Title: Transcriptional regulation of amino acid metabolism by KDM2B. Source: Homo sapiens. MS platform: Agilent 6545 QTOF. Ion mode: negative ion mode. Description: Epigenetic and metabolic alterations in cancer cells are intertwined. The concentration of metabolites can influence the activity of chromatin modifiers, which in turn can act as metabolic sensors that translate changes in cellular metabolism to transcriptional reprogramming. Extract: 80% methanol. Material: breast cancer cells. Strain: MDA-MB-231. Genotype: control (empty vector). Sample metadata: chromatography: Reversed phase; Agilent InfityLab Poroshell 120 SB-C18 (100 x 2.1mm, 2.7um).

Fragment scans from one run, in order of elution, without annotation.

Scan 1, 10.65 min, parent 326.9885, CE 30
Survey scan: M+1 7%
242.9848,1.00 136.9081,0.08 146.9377,0.07 266.9887,0.06 246.9816,0.05 262.9914,0.05 203.0127,0.05 92.9941,0.05 258.9805,0.04 286.9942,0.04 258.1405,0.04 214.9948,0.04 137.0586,0.04 59.0122,0.03

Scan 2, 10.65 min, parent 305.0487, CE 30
174.0227,1.00 287.0404,0.47 175.0199,0.41 288.0352,0.35 173.0275,0.31 220.9837,0.21 261.0417,0.15 244.9838,0.15 201.0139,0.14 262.0394,0.13 181.0074,0.12 154.9920,0.12 286.0419,0.11 264.9868,0.11 130.0158,0.11 131.0126,0.09 243.0314,0.09 244.0263,0.08 224.9977,0.07 192.9879,0.06 204.9914,0.06 216.9880,0.06 240.9888,0.04 71.0000,0.04 178.9932,0.04 118.9417,0.04 129.0202,0.03 197.0011,0.03 172.0301,0.03 214.9918,0.03 284.9941,0.03

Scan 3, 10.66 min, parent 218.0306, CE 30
218.0316,1.00 87.0054,0.06 173.0229,0.03 112.9842,0.03 86.0086,0.02 172.0278,0.02 198.9989,0.01 200.0199,0.01 170.9862,0.01 201.0164,0.01 178.9909,0.01 145.0272,0.01 72.0749,0.01 99.9246,0.01 68.9939,0.01 132.9890,0.01 115.9196,0.01

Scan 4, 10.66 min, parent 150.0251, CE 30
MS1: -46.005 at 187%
105.0162,1.00 104.0190,0.59 92.9267,0.11 131.0126,0.10 130.0156,0.07 78.9982,0.06 94.9247,0.05 72.0546,0.04 103.0228,0.03 122.9504,0.03 93.9273,0.02 91.9198,0.02 90.9315,0.02 96.9487,0.02

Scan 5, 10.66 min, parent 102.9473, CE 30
70.8363,1.00 87.9240,0.93 97.7238,0.33 56.0006,0.28 98.2926,0.28 66.9198,0.26

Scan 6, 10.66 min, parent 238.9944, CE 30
170.9864,1.00 198.9803,0.91 154.9918,0.61 218.9875,0.61 132.9891,0.49 174.9981,0.43 194.9222,0.36 108.9890,0.25 178.9909,0.24 183.9122,0.23 221.0241,0.18 193.9168,0.17 210.9184,0.17 91.0385,0.10 107.0111,0.09 220.0270,0.09 146.9850,0.09 148.9189,0.08 195.1392,0.07 195.9198,0.07 144.8699,0.07 50.9034,0.07 213.8512,0.06 84.9295,0.06 58.9070,0.06

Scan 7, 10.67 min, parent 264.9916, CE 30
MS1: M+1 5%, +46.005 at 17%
112.9840,1.00 68.9945,0.44 194.9868,0.05 130.9911,0.04 244.9818,0.04 204.9910,0.04 216.9879,0.03 224.9967,0.03 102.9999,0.03 133.0079,0.03 144.9908,0.02 219.0275,0.02 175.0198,0.02 218.0316,0.02

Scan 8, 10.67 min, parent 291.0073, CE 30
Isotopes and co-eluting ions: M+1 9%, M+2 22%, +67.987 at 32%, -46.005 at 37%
186.9975,1.00 207.0052,0.48 230.9888,0.20 131.0121,0.19 250.9950,0.15 130.0156,0.13 270.9804,0.13 204.9887,0.11 145.0289,0.11 227.0119,0.08 218.0286,0.08 166.9922,0.07 210.9824,0.07 244.0263,0.06 222.9977,0.05 245.0237,0.05 195.1418,0.05 128.9313,0.04 144.0318,0.04 182.9860,0.04

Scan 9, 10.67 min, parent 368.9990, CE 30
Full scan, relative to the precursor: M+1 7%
244.9838,1.00 264.9885,0.85 225.0131,0.43 205.0073,0.42 216.9908,0.37 284.9987,0.20 247.0000,0.15 249.0004,0.12 220.9867,0.11 236.9940,0.11 198.9989,0.11 166.9922,0.11 363.7081,0.09 120.1155,0.09 342.8835,0.09 124.1055,0.08

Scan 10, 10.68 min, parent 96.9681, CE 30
78.9576,1.00 79.9560,0.07

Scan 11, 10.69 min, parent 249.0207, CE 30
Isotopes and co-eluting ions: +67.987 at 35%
203.0151,1.00 175.0195,0.90 228.9874,0.83 136.9083,0.55 202.0183,0.52 118.9909,0.51 219.0270,0.48 174.0225,0.41 168.9893,0.35 188.9958,0.35 209.0024,0.33 218.0316,0.31 204.9413,0.23 131.0126,0.21 182.9860,0.21 203.9432,0.20 112.9840,0.17 164.9961,0.15 116.9949,0.15 103.0000,0.14 221.0272,0.14 220.0301,0.13 78.9989,0.13 232.0481,0.10 172.9260,0.09 176.9462,0.08 130.0156,0.08 93.0332,0.08 160.9511,0.07 147.9259,0.07 244.8165,0.07 180.9904,0.07 93.9973,0.06 51.9307,0.06 131.9939,0.06 140.9521,0.06

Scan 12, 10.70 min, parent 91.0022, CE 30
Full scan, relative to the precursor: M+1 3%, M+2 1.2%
72.0493,1.00 52.1340,0.88 59.3347,0.87 66.0355,0.81

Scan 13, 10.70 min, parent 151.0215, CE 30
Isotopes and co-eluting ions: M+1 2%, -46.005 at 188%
105.0160,1.00 104.0198,0.13 130.9913,0.08 92.9269,0.06 122.9517,0.03 89.0036,0.02

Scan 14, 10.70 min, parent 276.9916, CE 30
131.0126,1.00 192.9878,0.95 145.0287,0.49 130.0155,0.35 233.0438,0.19 212.9967,0.15 216.9918,0.14 236.9975,0.12 144.0318,0.12 232.0450,0.11 259.0398,0.08 257.0034,0.06 258.0422,0.04 244.0263,0.03 146.0112,0.03 202.1157,0.02 93.0332,0.02 254.2742,0.02 245.0237,0.02 193.9911,0.02 228.9907,0.02

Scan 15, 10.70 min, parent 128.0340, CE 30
128.0334,1.00 71.6985,0.26 112.6294,0.18 87.7397,0.16 52.3302,0.16

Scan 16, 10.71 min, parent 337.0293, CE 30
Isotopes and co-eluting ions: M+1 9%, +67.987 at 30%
232.9830,1.00 146.9375,0.92 213.0138,0.56 193.0082,0.43 252.9898,0.34 102.9474,0.31 204.9887,0.26 186.9975,0.18 256.9839,0.16 190.9270,0.13 236.9975,0.12 166.9922,0.10 276.9891,0.09 173.0015,0.09 230.9889,0.08 188.9949,0.07 71.9584,0.07 210.9824,0.07 112.9851,0.06 140.9950,0.06 164.8334,0.06

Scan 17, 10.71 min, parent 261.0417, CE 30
130.0156,1.00 131.0126,0.59 129.0201,0.27 218.0313,0.22 217.0334,0.18 261.0400,0.11 243.0312,0.10 244.0263,0.09 154.9919,0.04 219.0269,0.03 220.9836,0.03 240.9878,0.02

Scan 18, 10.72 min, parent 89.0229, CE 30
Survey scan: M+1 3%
89.0227,1.00 71.0125,0.03 82.9564,0.03 60.9917,0.03 51.9634,0.03

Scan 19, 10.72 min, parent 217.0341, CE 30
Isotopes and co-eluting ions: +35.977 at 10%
217.0335,1.00 86.0085,0.06 87.0053,0.05 172.0278,0.03 197.0037,0.02 200.0199,0.02 199.0229,0.02 176.9953,0.02 144.0318,0.01 68.9944,0.01 99.9246,0.01 115.9196,0.01 171.0307,0.01 152.9963,0.01 146.9850,0.01 156.9895,0.01 166.9921,0.01 98.0600,0.01

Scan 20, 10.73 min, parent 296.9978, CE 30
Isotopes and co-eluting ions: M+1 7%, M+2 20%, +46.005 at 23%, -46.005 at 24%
112.9839,1.00 68.9944,0.51 256.9839,0.08 162.9982,0.06 296.9969,0.04 226.9924,0.04 216.9910,0.04 213.0142,0.03 190.8319,0.03 277.0153,0.03 142.9914,0.02 114.9585,0.02 100.9788,0.02

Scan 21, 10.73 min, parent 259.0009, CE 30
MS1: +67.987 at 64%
146.9377,1.00 129.0201,0.98 130.0155,0.72 174.9980,0.70 102.9474,0.34 154.9918,0.26 216.0388,0.23 217.0326,0.17 238.9914,0.15 128.0234,0.15 242.0349,0.14 195.0048,0.12 131.0126,0.11 218.9875,0.11 185.1175,0.09 198.9989,0.07 192.9879,0.06 59.0122,0.06 190.9295,0.06 215.0397,0.06 230.9856,0.05 157.0585,0.04 168.9913,0.04 170.9862,0.03 103.9193,0.03 256.9019,0.03 68.9939,0.03 241.0385,0.03 248.2678,0.03 69.9262,0.03

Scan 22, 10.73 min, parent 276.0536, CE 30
131.0127,1.00 130.0158,0.85 192.9881,0.55 145.0288,0.44 144.0317,0.34 232.0451,0.27 233.0434,0.18 201.1132,0.14 231.0476,0.09 276.0567,0.09 212.9945,0.09 216.9880,0.08 236.9975,0.07 244.0263,0.07 129.0202,0.07 254.9872,0.06 143.0352,0.05 258.0422,0.05 257.0034,0.04 183.1011,0.04 214.9918,0.03 72.0244,0.03 139.1117,0.03 210.9969,0.03 259.0398,0.02 167.8304,0.02

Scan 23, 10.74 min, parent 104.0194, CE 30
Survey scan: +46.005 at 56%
71.0789,1.00 102.3969,0.40

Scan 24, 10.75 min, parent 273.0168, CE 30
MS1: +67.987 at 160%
232.9834,1.00 169.0081,0.64 252.9886,0.37 189.0147,0.27 129.0202,0.24 212.9965,0.22 204.9887,0.20 92.9941,0.19 130.0156,0.18 180.9881,0.14 192.9930,0.14 229.8807,0.13 143.0352,0.13 208.9823,0.12 166.9922,0.11 144.0318,0.11 164.9941,0.10 218.1936,0.08 244.9837,0.08 74.0236,0.08 149.0000,0.07

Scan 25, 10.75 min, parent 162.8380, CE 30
162.8384,1.00 118.9910,0.13 142.9912,0.04 92.9941,0.02 83.0224,0.01 116.9433,0.01 149.8489,0.01 131.0112,0.01 130.0156,0.01 129.0800,0.01

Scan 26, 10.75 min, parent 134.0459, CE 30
134.0455,1.00 107.0353,0.13 117.1523,0.06 126.1432,0.06

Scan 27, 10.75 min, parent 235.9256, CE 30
216.9880,1.00 103.9185,0.83 87.9239,0.44 214.9925,0.41 102.9998,0.41 146.9377,0.39 218.0320,0.39 170.9862,0.29 194.9868,0.26 152.9963,0.26 219.0275,0.25 197.0011,0.23 189.0344,0.13 104.9263,0.12 190.9270,0.11 176.9953,0.11 121.0284,0.11 166.9922,0.10 186.9975,0.10 159.0069,0.09 191.9243,0.09 116.9937,0.08 130.9927,0.08 91.0574,0.07 111.9320,0.06 58.9933,0.06

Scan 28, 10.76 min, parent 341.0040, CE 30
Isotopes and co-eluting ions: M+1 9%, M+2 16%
236.9944,1.00 216.9882,0.62 257.0037,0.13 146.9377,0.06 260.9764,0.06 280.9846,0.05 237.9973,0.05 232.9830,0.04 277.0066,0.04 217.9919,0.03 254.9872,0.03 300.9885,0.03 240.9889,0.03 230.9856,0.03 252.9907,0.03 280.0265,0.03 214.9918,0.02 150.9757,0.02 102.9901,0.02 289.7719,0.02 133.9323,0.02 194.9868,0.02 86.0231,0.02

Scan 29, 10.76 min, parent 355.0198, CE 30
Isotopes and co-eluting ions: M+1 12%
231.0055,1.00 210.9999,0.66 251.0103,0.36 204.9886,0.34 270.9804,0.13 274.9975,0.11 254.9910,0.09 232.0079,0.07 205.9917,0.06

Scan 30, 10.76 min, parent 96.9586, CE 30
96.9586,1.00 78.9576,0.59 79.9559,0.04 71.0085,0.02

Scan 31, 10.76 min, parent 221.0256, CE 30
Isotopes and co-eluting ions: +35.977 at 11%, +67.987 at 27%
175.0196,1.00 103.9191,0.63 115.9195,0.63 154.9915,0.59 118.8985,0.50 185.8746,0.42 99.9245,0.37 174.0219,0.33 176.9038,0.31 89.0034,0.30 134.8929,0.26 177.9124,0.25 87.9240,0.22 131.0126,0.19 132.9585,0.17 208.8964,0.16 200.9975,0.14 181.0089,0.12 192.9879,0.12 184.8788,0.12 116.9277,0.12 104.9263,0.12 137.0008,0.11 175.9370,0.10 92.9941,0.09 145.0272,0.06 100.9327,0.06 76.1033,0.05 113.0011,0.05 91.9207,0.04

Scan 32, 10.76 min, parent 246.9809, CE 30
130.9913,1.00 246.9816,0.46 180.9880,0.32 176.9978,0.24 226.9930,0.20 202.0175,0.19 174.0224,0.19 206.9886,0.16 218.0317,0.14 201.0217,0.14 115.0195,0.12 112.9841,0.11 217.0327,0.10 173.0271,0.10 78.9576,0.08 219.0275,0.07 198.9989,0.06 178.9909,0.06 94.9932,0.05 68.9944,0.05 185.8723,0.04 130.0170,0.03 118.9909,0.03 92.9941,0.03 144.9891,0.03 156.9895,0.03 186.9999,0.03 181.9923,0.03 205.9917,0.03 220.0301,0.02 202.9468,0.02

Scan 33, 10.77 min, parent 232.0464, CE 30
232.0481,1.00 115.9194,0.15 99.9246,0.15 187.8715,0.11 112.9842,0.09 192.9904,0.09 116.9277,0.08 210.9969,0.08 68.9944,0.08 190.9920,0.07 144.9229,0.07 102.0039,0.07 143.9515,0.06 204.9886,0.06 185.8747,0.05 175.9414,0.05 101.0039,0.04 212.9965,0.04 186.9320,0.04 218.9229,0.04 146.0815,0.04 87.0054,0.04 164.9961,0.03 130.9913,0.03 166.9922,0.03 213.8690,0.03 170.9862,0.03 86.0087,0.03 182.9860,0.02 103.0000,0.02 149.0017,0.02 154.9114,0.02 136.9309,0.02 100.0669,0.02 114.0682,0.02 155.9961,0.02

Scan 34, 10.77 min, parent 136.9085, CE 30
92.9183,1.00 108.8984,0.41 93.0332,0.32 135.1028,0.16 57.9568,0.14 53.0536,0.13

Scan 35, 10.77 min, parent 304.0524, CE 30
174.0227,1.00 173.0278,0.79 287.0410,0.66 286.0417,0.55 220.9838,0.51 244.9837,0.26 261.0404,0.25 216.9880,0.24 181.0066,0.23 198.9989,0.20 175.0198,0.20 243.0314,0.17 172.0301,0.17 178.9909,0.15 201.0137,0.15 154.9919,0.15 130.0156,0.14 222.9977,0.14 264.9890,0.13 131.0126,0.13 224.9977,0.12 197.0011,0.11 214.9948,0.11 242.0355,0.09 192.9879,0.09 204.9914,0.08 219.0059,0.08 92.9941,0.08 170.9862,0.08 202.8920,0.07 240.9889,0.07 118.9417,0.06 103.9193,0.06

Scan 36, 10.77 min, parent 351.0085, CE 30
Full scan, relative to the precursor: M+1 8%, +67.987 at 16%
246.9998,1.00 226.9925,0.94 219.0275,0.49 267.0087,0.30 198.9989,0.23 187.0169,0.20 206.9880,0.19 218.0316,0.14 242.9883,0.11 197.0037,0.10 289.0294,0.10 201.0137,0.09 178.9909,0.08 270.9846,0.08 248.0009,0.08 224.9945,0.07 154.9919,0.07 259.7610,0.07 137.0175,0.07

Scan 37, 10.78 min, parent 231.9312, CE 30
99.9245,1.00 115.9195,0.94 187.8708,0.76 190.9912,0.73 112.9841,0.71 68.9944,0.59 210.9998,0.54 144.9229,0.54 116.9277,0.53 185.8747,0.51 192.9904,0.49 212.9965,0.46 186.9320,0.40 204.9886,0.39 143.9515,0.35 102.0039,0.35 182.9860,0.33 86.0087,0.32 166.9922,0.30 87.0054,0.29 218.9229,0.24 204.8829,0.21 101.0039,0.18 171.0053,0.16 213.8690,0.15 146.0815,0.15 164.9961,0.15 114.0670,0.12

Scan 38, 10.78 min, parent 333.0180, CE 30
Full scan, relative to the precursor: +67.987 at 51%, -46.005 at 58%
209.0025,1.00 229.0100,0.97 314.0315,0.71 315.0274,0.47 288.0346,0.43 248.9967,0.32 231.0056,0.27 289.0341,0.25 201.0164,0.23 292.9846,0.20 188.9974,0.19 272.9757,0.17 181.0066,0.17 252.9907,0.16 312.9849,0.16 247.0000,0.16 179.0114,0.13 244.7547,0.11 269.0237,0.10

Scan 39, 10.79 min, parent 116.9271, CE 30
116.9277,1.00 99.9245,0.13 73.0279,0.08 62.0220,0.02

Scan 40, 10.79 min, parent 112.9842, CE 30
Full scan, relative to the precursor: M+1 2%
68.9945,1.00 112.9836,0.05
